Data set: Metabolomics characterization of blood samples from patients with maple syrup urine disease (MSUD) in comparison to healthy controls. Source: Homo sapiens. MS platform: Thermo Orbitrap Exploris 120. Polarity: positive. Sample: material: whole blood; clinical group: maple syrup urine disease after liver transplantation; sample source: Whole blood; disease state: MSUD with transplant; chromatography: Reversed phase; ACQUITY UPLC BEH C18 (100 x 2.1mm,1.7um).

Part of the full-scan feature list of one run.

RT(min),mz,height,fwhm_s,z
1.56,388.110,2.1e6,1,-
1.56,334.089,2.0e6,1,-
1.56,165.113,1.7e6,1,-
1.57,307.083,5.1e7,1,2
1.57,349.055,2.8e7,1,1
1.57,241.155,2.5e7,1,1
1.57,218.139,1.9e7,1,1
1.57,375.224,1.1e7,1,1
1.57,229.155,1.1e7,1,1
1.57,366.133,7.0e6,1,-
1.57,137.046,6.9e6,1,-
1.57,162.058,5.0e6,1,-
1.57,365.211,4.7e6,1,2
1.57,260.197,4.5e6,1,-
1.57,308.081,4.0e6,1,2
1.57,613.160,3.9e6,1,1
1.57,245.629,3.4e6,1,2
1.57,261.145,3.2e6,1,-
1.57,269.088,2.9e6,1,-
1.57,516.728,2.8e6,1,2
1.57,297.168,2.6e6,1,2
1.57,262.165,2.5e6,1,-
1.57,363.177,2.1e6,1,2
1.57,380.112,1.9e6,1,-
1.57,216.626,1.7e6,1,-
1.57,422.159,3.3e6,1,-
1.57,295.129,3.0e6,1,-
1.57,334.107,1.9e6,1,-
1.57,404.149,1.8e6,1,-
1.57,710.078,1.6e7,1,-
1.57,709.935,1.3e7,1,-
1.57,828.090,1.2e7,1,3
1.57,827.923,1.1e7,1,3
1.57,710.222,1.1e7,1,-
1.57,709.792,9.9e6,1,1
1.57,621.319,7.4e6,1,-
1.57,621.444,6.5e6,1,-
1.57,710.365,6.1e6,1,-
1.57,621.194,5.9e6,1,2
1.57,709.649,4.9e6,1,1
1.57,621.570,4.1e6,2,-
1.57,710.508,3.9e6,1,-
1.57,827.756,3.6e6,1,1
1.57,621.069,2.4e6,1,-
1.57,450.154,2.1e6,2,-
1.57,621.820,1.7e6,1,-
1.58,166.086,4.2e8,2,1
1.58,279.686,8.9e6,1,2
1.58,215.049,6.2e6,1,1
1.58,209.092,5.0e6,1,1
1.58,121.084,4.8e6,1,-
1.58,195.123,3.9e6,1,-
1.58,149.060,2.6e6,1,-
1.58,384.178,2.3e6,1,-
1.58,217.105,2.1e6,1,-
1.58,131.049,1.8e6,1,-
1.58,219.080,1.3e7,1,1
1.58,445.139,7.4e6,2,1
1.58,717.816,7.2e6,1,2
1.58,450.761,4.0e6,2,2
1.58,674.299,2.4e6,1,2
1.58,394.164,2.3e6,1,-
1.58,342.131,2.0e6,2,-
1.59,239.149,8.8e6,1,1
1.59,173.128,4.2e6,2,-
1.59,232.154,4.1e6,1,-
1.59,185.128,3.9e6,1,-
1.59,392.149,2.6e6,2,-
1.59,256.175,2.0e6,1,-
1.59,420.144,3.7e6,2,1
1.59,261.131,3.0e6,1,-
1.59,247.129,2.9e6,3,-
1.59,498.943,1.7e6,1,3
1.59,397.226,1.7e6,1,2
1.60,205.097,6.8e7,1,1
1.60,188.071,5.4e7,1,1
1.60,261.144,2.9e6,1,-
1.60,231.170,2.7e6,2,-
1.60,300.202,2.3e6,1,-
1.60,283.175,1.7e6,1,-
1.60,695.559,2.7e6,2,1
1.61,857.572,8.9e6,2,-
1.61,695.960,6.1e6,2,-
1.61,695.760,5.8e6,2,-
1.61,579.967,4.7e6,2,3
1.61,715.061,4.1e6,2,-
1.61,696.160,4.1e6,1,-
1.61,579.800,3.0e6,1,3
1.61,696.361,2.6e6,2,-
1.61,660.211,1.7e6,1,-
1.61,574.311,1.7e6,2,2
1.61,291.145,6.4e7,1,1
1.61,779.611,1.5e7,2,-
1.61,714.644,1.5e7,2,-
1.61,714.810,1.5e7,2,-
1.61,714.727,1.4e7,2,-
1.61,779.520,1.4e7,2,-
1.61,714.560,1.2e7,2,3
1.61,779.429,1.2e7,2,-
1.61,779.702,1.2e7,2,-
